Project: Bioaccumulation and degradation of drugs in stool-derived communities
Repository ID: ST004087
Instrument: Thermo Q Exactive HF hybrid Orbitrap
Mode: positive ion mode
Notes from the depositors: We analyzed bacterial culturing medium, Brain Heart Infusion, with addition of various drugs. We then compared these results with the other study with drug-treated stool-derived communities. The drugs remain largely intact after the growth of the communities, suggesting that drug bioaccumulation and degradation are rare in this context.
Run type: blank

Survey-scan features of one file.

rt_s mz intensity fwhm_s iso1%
128 132.0961 9.2e4 14 -
128 272.1428 8.9e4 10 -
128 163.1295 8.8e4 4 -
128 397.7932 4.8e4 4 -
128 153.0907 4.6e4 10 -
128 623.6194 3.1e4 2 -
129 142.9621 8.7e4 7 -
129 183.9821 4.7e4 7 -
129 134.0602 4.3e4 17 -
129 215.1391 4.2e4 6 -
129 199.1443 3.6e4 7 -
129 158.9852 3.0e4 3 -
129 102.0747 2.9e4 2 -
129 214.1007 1.8e5 5 -
129 117.1137 7.8e4 6 -
129 137.0710 6.6e4 4 -
129 214.0741 9.2e4 5 -
129 319.8888 5.9e4 15 -
129 73.0653 5.3e4 4 -
129 174.1126 4.8e4 9 -
129 310.2223 4.4e4 6 -
129 188.1071 3.6e4 2 -
129 112.0872 2.8e4 5 -
130 76.0762 9.3e4 2 -
130 345.8477 8.5e4 14 -
130 196.1204 8.0e4 15 -
130 132.0745 6.8e4 8 -
130 161.1174 6.0e4 22 -
130 125.9864 4.3e4 3 -
130 228.1344 4.0e4 8 -
130 196.1804 1.2e5 15 -
130 214.1441 8.3e4 3 -
130 132.1076 8.3e4 13 -
130 312.8537 5.1e4 4 -
130 184.1081 4.0e4 3 -
130 170.0273 3.9e4 7 -
130 208.1276 3.8e4 9 -
131 234.9566 1.7e5 19 -
131 132.1076 9.7e4 14 -
131 214.1056 9.4e4 13 -
